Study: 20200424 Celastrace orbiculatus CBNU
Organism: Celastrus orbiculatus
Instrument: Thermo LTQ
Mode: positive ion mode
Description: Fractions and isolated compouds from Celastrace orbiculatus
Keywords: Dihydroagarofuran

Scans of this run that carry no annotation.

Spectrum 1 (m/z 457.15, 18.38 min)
<pre>
  157.09:10
  172.97:6
  174.98:9
  187.12:4
  189.16:5
  197.10:11
  215.08:100
  217.07:6
  233.19:15
  253.19:3
  257.17:14
  275.19:5
  279.12:13
  293.18:35
  295.22:21
  319.18:3
  335.14:4
  337.14:61
  355.22:5
  397.26:57
  415.02:3
</pre>

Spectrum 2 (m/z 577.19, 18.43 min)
<pre>
  173.05:15
  185.04:26
  187.09:5
  195.08:11
  201.09:2
  203.19:18
  213.11:100
  215.06:23
  231.19:94
  233.08:6
  245.13:10
  249.16:15
  254.97:6
  259.17:6
  273.11:73
  275.12:10
  277.18:27
  291.12:37
  295.12:21
  307.23:3
  317.23:13
  333.21:13
  335.18:79
  337.17:14
  353.23:52
  377.19:9
  395.23:95
  399.16:6
  413.17:47
  437.33:3
  454.62:6
  455.24:63
  457.09:12
  459.29:24
  517.32:76
  535.20:52
</pre>

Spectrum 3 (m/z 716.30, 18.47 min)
<pre>
  231.06:4
  335.18:3
  353.10:2
  395.22:6
  399.32:2
  413.19:8
  455.19:5
  517.18:11
  535.26:24
  577.22:100
  639.27:22
  698.89:8
</pre>

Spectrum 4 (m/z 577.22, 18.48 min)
<pre>
  171.05:5
  173.06:18
  185.12:25
  187.14:9
  189.06:5
  195.02:12
  201.17:3
  203.17:21
  213.11:100
  215.09:16
  231.21:84
  245.17:11
  249.02:11
  255.13:8
  273.17:79
  275.17:3
  277.14:30
  279.25:3
  291.04:32
  295.09:17
  309.23:3
  317.12:6
  333.20:7
  335.25:63
  337.23:16
  353.16:46
  377.32:3
  395.23:92
  407.20:7
  412.56:4
  413.21:39
  455.09:58
  457.36:8
  459.23:19
  517.21:81
  535.22:40
</pre>

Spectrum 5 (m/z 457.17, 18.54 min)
<pre>
  156.99:11
  173.05:5
  175.08:7
  187.12:4
  189.19:3
  197.13:14
  215.17:100
  217.08:5
  233.14:17
  253.15:3
  257.23:15
  275.08:5
  279.24:15
  293.20:29
  295.18:20
  319.17:3
  335.10:5
  337.19:55
  355.18:6
  397.13:56
  414.96:3
</pre>

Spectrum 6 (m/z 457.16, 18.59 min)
<pre>
  156.97:12
  173.08:4
  175.00:8
  187.12:4
  189.17:5
  197.13:12
  215.10:100
  217.08:4
  233.14:14
  253.19:2
  257.20:12
  275.17:4
  279.21:13
  293.20:30
  295.15:16
  319.24:4
  337.14:58
  355.17:5
  397.20:57
  415.06:3
</pre>

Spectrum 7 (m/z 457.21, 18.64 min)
<pre>
  157.07:10
  173.10:8
  175.04:8
  187.13:5
  197.13:13
  215.09:100
  217.19:5
  233.09:13
  252.98:3
  257.21:10
  275.08:7
  279.15:12
  293.12:32
  295.19:19
  319.21:7
  335.45:3
  337.20:60
  355.20:11
  397.14:63
  414.99:4
</pre>

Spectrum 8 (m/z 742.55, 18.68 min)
<pre>
  449.32:14
  461.42:5
  621.59:3
  639.49:13
  657.57:77
  675.50:100
  689.56:4
  707.26:3
</pre>

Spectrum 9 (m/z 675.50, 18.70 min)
<pre>
  265.19:4
  331.34:2
  349.37:3
  405.41:4
  449.40:12
  461.42:9
  515.43:8
  603.69:3
  621.61:10
  639.64:29
  657.49:100
</pre>

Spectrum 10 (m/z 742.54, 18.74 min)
<pre>
  349.23:2
  407.35:2
  449.34:13
  461.46:5
  621.62:2
  639.56:13
  657.51:75
  675.48:100
  689.64:4
  707.52:2
</pre>

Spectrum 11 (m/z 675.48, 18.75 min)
<pre>
  265.18:5
  387.39:2
  405.33:5
  431.31:2
  449.42:10
  461.46:7
  487.36:3
  497.42:2
  513.46:3
  515.38:7
  603.57:3
  621.59:12
  639.60:27
  657.51:100
</pre>

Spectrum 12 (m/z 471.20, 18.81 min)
<pre>
  157.10:8
  173.08:6
  175.00:8
  189.14:3
  197.06:15
  215.17:100
  231.15:3
  233.14:11
  257.23:10
  275.16:3
  279.14:14
  289.16:3
  295.17:18
  307.11:30
  319.19:3
  337.25:53
  349.26:6
  355.25:10
  397.22:39
  411.29:16
  429.00:4
</pre>

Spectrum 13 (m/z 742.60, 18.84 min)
<pre>
  449.34:12
  461.45:3
  639.47:11
  657.52:65
  675.55:100
  689.42:3
  707.44:3
</pre>

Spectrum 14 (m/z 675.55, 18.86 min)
<pre>
  265.18:6
  405.37:4
  431.43:3
  449.38:9
  461.45:7
  479.40:2
  487.44:3
  497.42:3
  513.52:2
  515.45:10
  603.57:3
  621.64:13
  639.48:31
  657.65:100
</pre>

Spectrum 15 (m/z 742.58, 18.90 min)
<pre>
  449.44:11
  461.39:2
  639.50:10
  657.48:62
  675.49:100
  689.45:4
  707.46:3
</pre>

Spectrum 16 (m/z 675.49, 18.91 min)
<pre>
  265.20:6
  349.34:2
  387.40:2
  405.39:4
  449.35:11
  461.44:6
  487.38:2
  497.38:2
  513.56:2
  515.47:7
  603.69:4
  621.61:11
  639.58:28
  657.54:100
</pre>

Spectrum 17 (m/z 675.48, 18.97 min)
<pre>
  265.21:5
  331.35:2
  349.37:3
  387.26:2
  405.31:4
  449.40:11
  461.49:7
  497.54:3
  515.47:9
  621.62:11
  639.54:33
  657.52:100
</pre>

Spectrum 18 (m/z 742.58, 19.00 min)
<pre>
  449.33:10
  639.48:9
  657.50:63
  675.48:100
  689.57:3
  707.44:3
</pre>

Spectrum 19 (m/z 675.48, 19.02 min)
<pre>
  265.23:4
  331.25:3
  349.29:3
  405.31:5
  431.33:2
  449.42:13
  461.40:5
  487.48:2
  497.43:3
  515.49:9
  603.57:4
  621.57:13
  639.51:28
  657.50:100
</pre>

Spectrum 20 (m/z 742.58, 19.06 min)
<pre>
  449.35:11
  461.42:4
  639.48:10
  657.48:63
  675.50:100
  689.56:3
  707.39:3
</pre>

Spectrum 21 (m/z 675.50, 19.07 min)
<pre>
  265.28:6
  331.27:2
  349.36:2
  405.41:7
  449.32:13
  461.37:8
  487.32:2
  497.40:3
  515.40:9
  603.55:4
  621.60:13
  639.63:34
  657.53:100
</pre>

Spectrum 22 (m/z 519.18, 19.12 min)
<pre>
  157.04:6
  173.09:10
  175.09:8
  187.11:5
  189.15:3
  197.02:12
  215.16:100
  233.18:10
  253.21:5
  257.15:8
  279.23:25
  295.21:19
  297.27:2
  319.25:7
  337.17:56
  355.16:64
  397.16:50
  459.29:27
  477.08:17
</pre>

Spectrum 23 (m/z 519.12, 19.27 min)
<pre>
  157.00:5
  167.14:2
  173.00:8
  175.10:9
  182.05:4
  187.16:5
  189.18:2
  197.19:14
  215.08:100
  233.18:8
  253.22:6
  257.29:9
  279.21:25
  295.19:13
  319.23:3
  337.26:59
  355.15:63
  397.18:48
  459.30:24
  477.08:14
</pre>

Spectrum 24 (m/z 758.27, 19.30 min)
<pre>
  231.11:15
  249.19:4
  277.18:3
  291.16:6
  309.18:5
  335.26:10
  337.17:3
  353.24:3
  375.20:5
  393.30:24
  395.20:5
  399.27:9
  413.20:12
  448.37:2
  455.27:21
  457.26:3
  497.30:12
  515.21:92
  516.52:2
  517.25:16
  619.31:100
  672.50:21
  673.60:3
  676.67:3
  690.46:16
  691.62:4
  740.52:4
  741.18:6
</pre>

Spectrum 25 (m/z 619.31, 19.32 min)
<pre>
  185.18:6
  195.14:9
  203.05:26
  213.12:22
  215.14:6
  231.08:100
  245.11:10
  249.14:19
  255.15:6
  267.12:7
  273.26:18
  277.24:63
  291.11:11
  295.22:16
  309.20:26
  317.24:25
  332.85:11
  335.21:96
  336.64:6
  337.31:21
  353.29:54
  359.25:12
  375.21:36
  377.34:13
  393.35:20
  395.33:32
  399.28:72
  413.18:41
  439.09:7
  455.26:70
  457.18:49
  475.24:9
  497.22:53
  517.23:54
  559.04:5
  577.23:8
</pre>

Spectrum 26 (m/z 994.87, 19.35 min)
<pre>
  313.25:2
  319.19:3
  331.33:4
  413.41:3
  425.42:4
  429.39:7
  431.36:8
  443.42:7
  449.37:52
  451.34:2
  469.41:3
  497.50:3
  513.46:7
  515.25:10
  531.41:6
  533.33:2
  595.48:6
  601.32:4
  603.54:9
  621.60:42
  639.52:92
  657.54:100
  671.53:5
  689.70:3
  713.56:49
  891.65:4
  909.78:57
  927.64:89
  945.75:9
</pre>

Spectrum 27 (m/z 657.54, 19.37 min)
<pre>
  215.23:2
  263.23:3
  267.41:3
  285.40:2
  309.26:5
  311.39:3
  319.33:2
  331.35:5
  343.67:3
  377.30:3
  415.52:6
  425.37:5
  429.44:5
  431.44:2
  443.47:6
  449.50:16
  469.39:5
  487.45:4
  513.47:6
  531.33:2
  559.80:2
  595.67:3
  613.54:2
  621.59:11
  639.64:100
</pre>

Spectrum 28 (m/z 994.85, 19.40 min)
<pre>
  331.34:5
  389.34:3
  405.43:3
  413.42:3
  425.43:3
  429.36:5
  431.38:7
  443.36:6
  449.40:47
  451.48:3
  469.42:3
  495.40:2
  497.40:5
  513.51:4
  515.45:9
  531.31:6
  577.56:3
  595.68:5
  601.38:3
  603.66:5
  621.58:42
  639.53:85
  657.56:100
  671.63:6
  689.56:3
  713.65:44
  731.71:2
  891.69:4
  909.78:65
  927.65:96
  945.66:11
</pre>

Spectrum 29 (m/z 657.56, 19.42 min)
<pre>
  189.19:3
  207.41:5
  211.14:4
  215.02:9
  253.35:3
  259.00:4
  263.32:5
  307.21:3
  317.44:6
  367.34:5
  371.42:3
  387.38:3
  389.30:5
  411.16:3
  425.42:10
  429.48:9
  443.43:13
  449.42:7
  451.46:4
  469.45:3
  473.50:7
  479.46:5
  487.67:3
  491.71:4
  497.56:4
  513.61:8
  516.66:4
  531.58:3
  533.27:4
  565.69:6
  573.83:3
  577.89:4
  595.62:7
  613.66:6
  621.55:35
  639.57:100
</pre>

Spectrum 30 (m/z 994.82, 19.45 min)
<pre>
  331.36:5
  387.37:3
  389.45:3
  405.22:3
  413.41:4
  425.47:4
  429.35:6
  431.43:6
  443.46:8
  449.38:50
  451.34:2
  497.48:4
  513.42:5
  515.35:9
  531.54:4
  533.43:3
  577.60:3
  595.52:6
  601.34:5
  603.59:6
  613.53:2
  621.61:39
  639.60:90
  657.53:100
  671.56:5
  689.62:3
  713.64:42
  731.72:3
  891.76:5
  909.78:74
  927.69:88
  945.79:14
</pre>

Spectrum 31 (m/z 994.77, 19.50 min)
<pre>
  331.28:6
  387.41:2
  389.32:3
  405.44:3
  411.48:2
  413.38:3
  425.38:5
  429.45:7
  431.35:6
  443.41:7
  449.36:51
  451.53:3
  497.52:3
  513.50:5
  515.45:8
  531.46:6
  533.29:2
  577.53:2
  595.58:6
  601.52:3
  603.66:7
  613.63:3
  621.60:42
  639.55:83
  653.64:2
  657.53:100
  671.63:4
  713.60:46
  731.71:4
  891.79:4
  909.70:66
  927.69:89
  945.81:11
</pre>

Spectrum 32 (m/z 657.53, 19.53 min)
<pre>
  216.89:2
  229.25:2
  285.37:2
  303.12:3
  317.41:2
  329.24:4
  351.47:2
  387.32:3
  413.33:2
  425.48:5
  429.39:11
  443.40:9
  449.45:19
  453.59:3
  455.48:2
  461.49:3
  469.42:6
  473.56:7
  487.60:3
  513.43:8
  557.43:3
  577.68:3
  595.58:4
  603.66:4
  613.69:6
  621.59:20
  639.63:100
</pre>

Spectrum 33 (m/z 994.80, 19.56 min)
<pre>
  331.32:8
  387.42:3
  389.31:2
  405.29:3
  411.52:3
  413.33:4
  425.32:4
  429.34:8
  431.39:6
  443.48:10
  449.34:51
  451.39:3
  497.47:5
  513.29:4
  515.45:10
  531.47:5
  533.29:3
  577.68:4
  595.61:5
  603.54:6
  613.60:4
  621.59:40
  639.52:93
  653.61:3
  657.53:100
  671.63:5
  689.71:2
  713.60:51
  731.71:3
  891.58:3
  909.80:62
  927.07:4
  927.70:81
  945.71:7
</pre>

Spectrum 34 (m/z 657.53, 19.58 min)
<pre>
  235.18:2
  253.11:3
  319.32:3
  329.32:4
  333.29:2
  345.55:4
  369.33:3
  371.45:6
  389.53:4
  405.52:2
  409.62:4
  411.41:4
  415.38:4
  417.24:2
  419.43:3
  425.48:7
  429.40:5
  431.43:3
  443.42:14
  449.41:7
  451.62:3
  469.36:4
  473.34:2
  487.45:4
  513.45:3
  515.49:4
  527.62:3
  555.49:2
  565.51:5
  577.57:4
  583.42:5
  595.47:10
  603.61:11
  613.43:8
  621.56:33
  639.64:100
</pre>

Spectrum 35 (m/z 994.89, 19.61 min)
<pre>
  331.37:6
  389.39:2
  405.28:3
  413.37:2
  425.37:4
  429.37:6
  431.42:5
  443.43:6
  449.37:47
  451.50:3
  497.50:4
  513.42:6
  515.41:6
  531.42:5
  577.61:3
  595.64:5
  601.39:5
  603.63:6
  621.61:44
  639.54:83
  657.52:100
  671.54:4
  713.71:51
  731.69:2
  891.76:4
  909.73:73
  927.67:85
  945.65:12
</pre>

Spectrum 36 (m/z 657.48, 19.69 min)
<pre>
  217.31:4
  236.99:3
  243.03:3
  245.09:2
  269.12:3
  301.12:2
  303.32:3
  333.26:4
  369.49:7
  375.33:2
  409.54:2
  425.57:8
  429.41:10
  443.34:6
  445.53:2
  449.32:7
  463.52:3
  471.42:3
  473.34:3
  479.36:3
  489.61:2
  491.59:5
  497.50:2
  501.68:2
  513.55:6
  515.59:3
  531.48:4
  547.61:3
  577.45:3
  595.61:6
  597.67:2
  603.59:5
  613.69:12
  621.55:11
  639.62:100
</pre>

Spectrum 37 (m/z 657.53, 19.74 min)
<pre>
  202.95:2
  209.02:4
  261.07:6
  279.18:5
  293.48:3
  299.43:3
  319.31:4
  323.34:6
  329.20:3
  331.33:3
  343.34:2
  371.36:4
  381.66:3
  387.23:2
  413.69:2
  429.67:3
  443.53:8
  449.38:5
  455.51:3
  461.41:3
  463.43:2
  469.65:7
  513.33:7
  529.39:2
  577.65:4
  595.47:3
  603.64:5
  613.62:10
  621.53:16
  639.51:100
</pre>

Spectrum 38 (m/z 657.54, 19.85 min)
<pre>
  189.11:3
  239.32:2
  242.99:2
  269.22:4
  313.39:2
  319.11:4
  329.25:3
  331.24:5
  353.36:6
  361.41:3
  389.30:3
  411.51:5
  425.43:4
  429.51:7
  431.40:5
  439.32:4
  443.37:7
  449.47:13
  451.47:12
  469.63:4
  477.53:5
  485.64:2
  513.47:3
  523.65:3
  529.95:3
  533.07:3
  547.64:4
  549.60:9
  555.20:4
  577.43:3
  579.52:4
  595.61:6
  603.52:2
  613.56:9
  621.45:18
  639.53:100
</pre>

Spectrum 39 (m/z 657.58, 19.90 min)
<pre>
  189.26:2
  215.01:3
  229.36:2
  231.15:2
  249.31:3
  259.13:2
  275.28:3
  283.24:4
  323.19:2
  327.37:4
  329.27:3
  343.39:10
  359.53:2
  387.30:6
  389.59:6
  397.33:2
  403.44:4
  415.31:2
  429.36:6
  435.48:3
  443.37:9
  449.29:7
  469.50:7
  485.39:3
  515.50:5
  531.22:5
  531.85:4
  533.66:2
  547.67:3
  565.35:5
  577.83:5
  595.52:6
  603.74:5
  613.64:5
  621.63:15
  639.59:100
</pre>

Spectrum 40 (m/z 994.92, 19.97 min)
<pre>
  331.28:5
  369.24:2
  387.39:3
  389.36:3
  395.14:2
  405.26:3
  411.49:2
  425.39:3
  429.45:3
  431.37:3
  443.45:7
  449.41:36
  451.46:3
  469.39:2
  479.45:2
  497.47:2
  513.31:4
  515.48:5
  531.38:3
  533.43:4
  577.52:3
  595.66:7
  601.38:2
  603.49:6
  613.61:3
  621.60:35
  639.63:67
  653.62:2
  657.55:100
  671.56:2
  689.48:2
  713.57:45
  731.66:3
  909.72:62
  927.75:89
  945.68:8
</pre>
